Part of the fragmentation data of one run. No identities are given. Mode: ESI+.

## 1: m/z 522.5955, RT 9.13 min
522.594 999
270.319 75
264.266 52
184.072 41
467.887 39
377.233 39
276.093 37
433.442 35
520.375 35
479.338 34
264.127 33
226.028 32
485.424 32
271.308 31
503.516 31
268.296 30
383.339 30
487.327 30
196.093 28
203.151 28
455.361 28
266.792 28
269.256 28
298.351 27
351.373 27
483.259 27
498.692 26
236.762 24
270.147 24
423.345 24
520.994 24
425.397 23
324.315 23
184.886 22
465.332 21
500.163 21

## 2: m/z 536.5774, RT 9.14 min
536.575 999
397.367 307
284.292 168
184.074 143
433.322 135
264.269 116
282.276 107
252.277 100
85.104 94
395.345 94
88.075 92
283.275 90
285.147 88
343.746 87
495.554 85
222.138 84
274.191 81
467.762 81
187.142 80
265.281 80
155.009 75
354.214 75
526.243 74
299.306 72
522.597 72
117.067 71
176.074 71
185.078 71
486.366 71
301.308 69
334.285 69
278.281 67
478.238 65
286.293 64
341.344 64
285.204 62

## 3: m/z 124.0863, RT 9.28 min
53.736 999
69.809 999
113.403 841
71.260 771
58.546 543

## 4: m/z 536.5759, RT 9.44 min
536.577 999
264.266 170
126.067 87
285.306 76
102.093 72
397.393 71
508.435 71
160.075 68
434.797 67
282.277 66
412.290 66
296.298 62
534.305 62
120.008 60
162.101 59
493.539 59
534.548 58
477.317 56
302.303 55
367.262 54
268.301 53
98.986 52
391.214 52
172.971 51
326.352 51
249.064 50
299.314 50
320.169 50
397.372 50
408.119 50
522.535 50
266.241 48
370.412 48
534.592 48
284.294 47
325.315 47

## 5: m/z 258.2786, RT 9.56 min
175.063 999
188.070 324
146.061 301
147.067 205
119.078 168
211.130 168
159.064 142
186.051 137
196.082 131
202.096 129
174.053 121
149.100 117
199.100 100
118.043 96
148.077 96
138.071 86
142.090 86
130.068 84
189.078 84
200.122 82
200.074 78
110.056 74
172.106 68
238.257 68
199.069 57
57.912 55
164.068 47

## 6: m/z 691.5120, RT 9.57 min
184.074 999
691.509 594
549.487 165
689.483 115
550.485 106
369.265 104
489.502 104
121.104 101
668.681 101
225.090 100
185.084 98
188.087 98
264.263 95
279.150 95
483.359 95
138.051 92
168.067 90
62.970 89
122.101 89
121.030 87
265.243 87
495.404 87
689.431 87
395.167 86
209.075 84
289.220 81
688.476 81
297.240 80
268.168 78
313.277 78
339.305 78
551.380 78
671.490 78
506.393 76
374.220 75
186.074 73

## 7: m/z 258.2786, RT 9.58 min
175.062 999
147.066 435
188.068 355
146.063 232
176.066 224
186.056 184
171.099 148
162.109 144
119.074 135
199.117 135
133.084 131
147.091 131
183.090 131
189.075 131
124.098 127
130.065 120
135.089 114
137.102 114
145.067 112
90.069 110
144.078 108
173.104 108
184.096 101
202.090 101
162.056 87
113.925 85
168.085 85
177.110 80
170.057 76
200.133 76
197.111 70
207.054 68
148.129 63
148.068 61
218.119 57

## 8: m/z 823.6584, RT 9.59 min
184.073 999
423.323 876
424.324 424
305.982 202
226.040 137
441.327 120
385.354 110
174.146 107
123.085 95
501.182 95
117.087 94
162.043 90
233.176 87
252.019 85
639.632 85
694.510 85
185.079 84
765.496 84
183.056 82
186.087 82
190.077 80
321.301 80
442.347 80
356.208 78
807.472 78
146.979 77
307.977 77
821.587 77
288.204 75
566.183 75
808.444 75
182.121 74
769.501 74
820.584 74
306.976 72
423.260 72

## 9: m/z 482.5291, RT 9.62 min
480.548 999
482.533 398
110.067 180
107.088 148
405.297 148
85.104 146
254.280 140
473.356 131
178.122 125
133.982 121
255.282 116
339.192 114
259.275 112
181.044 108
234.118 108
449.935 108
465.530 108
404.137 104
480.027 104
282.305 102
231.255 99
209.127 97
441.354 95
479.326 95
256.262 93
264.182 93
282.328 91
144.109 89
240.986 89
324.362 89
140.066 85
203.185 85
434.134 85
423.321 83
214.249 80
439.335 80

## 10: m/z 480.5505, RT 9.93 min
480.550 999
464.517 195
242.283 163
256.262 135
133.090 128
258.296 126
240.268 124
336.356 119
143.084 117
282.313 115
340.323 111
297.126 108
383.047 106
97.096 102
173.125 102
429.362 100
436.478 100
375.275 99
256.298 95
282.164 95
380.344 95
311.292 91
257.230 90
280.297 90
226.082 86
465.530 86
254.283 84
292.335 84
441.330 80
268.197 79
378.741 79
304.668 77
184.074 75
429.037 75
85.100 73
281.910 73

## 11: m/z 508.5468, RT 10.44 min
508.550 999
256.306 104
254.281 101
284.295 101
256.263 85
506.572 72
266.270 71
270.318 71
447.359 68
101.062 59
282.332 59
188.060 58
243.279 56
151.151 55
433.231 50
368.376 49
392.233 47
463.363 47
321.237 46
155.005 45
199.945 45
452.511 45
259.288 44
195.120 43
268.315 43
352.347 43
380.391 43
425.947 43
464.360 43
461.008 42
109.103 41
320.158 41
215.164 40
323.947 40
393.309 40
231.255 39

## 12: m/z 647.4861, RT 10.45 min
647.485 999
264.270 381
335.224 276
159.123 192
537.382 173
209.001 166
221.091 166
337.273 154
253.267 140
254.286 138
310.315 129
224.277 126
282.274 126
550.332 126
560.422 126
643.534 126
179.185 122
629.692 122
280.997 119
305.262 119
339.287 117
340.328 117
632.632 117
111.097 115
184.077 115
468.387 115
252.272 112
508.439 112
391.246 110
519.363 110
186.879 108
580.572 108
264.299 105
265.269 105
365.224 105
375.214 105

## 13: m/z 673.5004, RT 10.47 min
673.501 999
391.241 122
154.160 113
563.396 111
253.121 108
533.446 100
329.317 98
105.067 95
585.322 95
437.361 93
111.116 92
87.044 90
352.260 90
118.095 89
261.211 88
326.276 85
93.860 82
303.188 82
83.084 75
221.132 75
321.254 75
139.063 73
219.103 72
270.180 70
341.300 70
671.840 70
361.230 69
618.512 69
149.137 67
279.290 67
308.154 67
335.223 67
339.283 67
361.192 67
534.452 67
545.387 66

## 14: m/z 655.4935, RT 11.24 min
655.491 999
589.560 238
339.293 218
244.167 162
135.117 146
588.534 140
299.184 138
317.198 138
121.102 131
270.240 129
420.309 127
149.136 124
652.583 124
384.248 120
502.337 120
213.041 118
262.029 118
311.289 118
521.301 118
229.151 115
264.270 115
298.977 115
373.242 115
552.209 115
270.125 113
352.818 113
323.029 111
500.223 111
195.918 109
290.948 109
565.480 109
430.341 107
434.098 107
315.259 102
385.398 102
569.301 102

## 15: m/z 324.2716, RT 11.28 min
324.270 999
112.019 326
99.012 203
187.126 173
110.056 153
100.019 138
269.132 134
228.888 130
190.050 124
280.088 120
197.102 118
196.126 108
126.034 106
177.118 106
267.137 104
229.041 102
293.223 102
284.815 100
310.164 100
159.053 96
90.975 90
201.144 90
242.120 77
265.129 77
283.123 77
196.087 75
202.132 75
247.119 75
322.752 71
244.794 67
201.045 63
218.092 55

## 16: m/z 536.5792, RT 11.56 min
536.579 999
282.280 613
299.067 352
415.035 331
281.062 252
206.891 197
281.298 193
534.586 183
231.116 181
283.280 174
282.211 171
300.305 164
213.238 159
294.934 155
167.057 150
175.034 150
399.991 150
266.286 147
278.245 147
359.022 147
433.016 147
135.116 140
299.302 138
344.971 133
147.013 128
149.050 128
105.002 126
216.019 126
284.292 126
269.299 124
340.357 124
216.923 121
284.331 121
301.057 121
332.949 121
345.947 121

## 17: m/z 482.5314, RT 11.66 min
482.529 999
480.551 841
464.520 225
259.285 175
254.282 138
256.267 130
257.301 130
226.254 112
442.780 92
133.092 91
252.136 89
105.929 88
111.081 87
90.975 85
219.213 83
416.118 80
255.287 79
419.898 79
479.497 77
176.064 76
384.154 75
409.205 75
415.259 74
185.891 72
231.254 72
283.168 72
324.671 72
362.165 71
85.097 70
162.051 68
215.129 68
282.319 68
70.896 67
213.006 67
238.252 67
323.240 67

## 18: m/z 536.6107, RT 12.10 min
536.611 999
282.278 743
254.284 307
268.301 301
284.291 271
336.365 239
533.537 215
283.280 206
309.982 198
456.320 192
279.241 180
228.236 174
405.384 171
306.304 168
322.338 168
438.185 168
264.295 165
281.301 165
326.315 162
207.174 159
133.088 156
480.553 156
507.404 156
264.266 153
271.266 153
345.155 153
301.008 147
490.324 147
215.131 144
495.085 144
517.497 144
309.202 141
348.202 141
162.995 139
242.284 136
270.314 136

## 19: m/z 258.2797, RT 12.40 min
175.063 999
147.066 278
119.061 138
133.054 114
146.059 114
217.107 114
149.103 112
189.080 110
204.147 105
200.111 104
212.102 99
188.068 97
123.063 95
135.096 95
122.073 94
181.077 94
186.061 92
164.145 89
211.093 89
157.081 86
186.086 84
130.064 82
184.104 82
217.143 82
237.093 82
239.096 82
201.108 79
109.076 76
218.129 76
119.083 74
123.094 72
215.007 72
173.078 71
196.110 71
131.062 69
94.067 66

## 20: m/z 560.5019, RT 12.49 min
560.505 999
158.968 151
90.973 132
557.573 125
163.052 105
495.436 94
558.525 94
265.175 92
162.998 90
527.335 90
324.294 88
330.831 84
557.358 84
295.095 83
557.504 83
493.283 81
500.528 75
300.815 73
506.546 73
309.297 72
227.951 66
556.251 66
523.021 62
542.451 62
534.567 59
539.436 59
296.322 53
299.186 53
554.696 48

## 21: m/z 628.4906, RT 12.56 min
560.504 999
561.507 417
562.512 165
313.276 83
90.977 44

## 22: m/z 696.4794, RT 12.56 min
560.505 999
561.511 477
562.509 120
694.647 86
560.368 72
692.628 65
472.282 57
638.549 55
693.607 55
369.352 52
256.161 50
639.486 50
250.108 49
562.551 48
563.511 48
264.268 47
302.885 47
630.637 47
400.311 45
631.516 45
373.020 44
279.228 43
600.515 43
239.130 42
694.565 42
118.085 41
555.681 41
161.101 40
490.169 40
545.657 40

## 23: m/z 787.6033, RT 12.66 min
184.073 999
787.606 187
560.501 149
561.505 120
120.965 92
604.498 87
785.618 87
492.965 80
484.401 78
562.512 76
783.526 76
785.578 76
164.012 74
246.142 74
195.002 73
311.170 73
783.568 73
185.077 71
465.976 69
783.248 69
184.108 67
531.359 67
505.350 65
177.110 64
184.798 64
530.407 64
162.121 62
251.025 62
421.911 62
602.515 62
507.410 61
511.416 61
627.528 61
167.985 60
493.385 60
570.148 60

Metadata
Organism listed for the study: Homo sapiens
MS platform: maXis
Preparation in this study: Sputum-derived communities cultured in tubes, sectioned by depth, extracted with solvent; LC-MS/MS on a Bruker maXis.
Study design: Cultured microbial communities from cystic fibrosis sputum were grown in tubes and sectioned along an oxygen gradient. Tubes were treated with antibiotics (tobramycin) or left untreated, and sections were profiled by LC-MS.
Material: sputum culture section
Treatment: untreated
Title: 3D WinCF Tubes
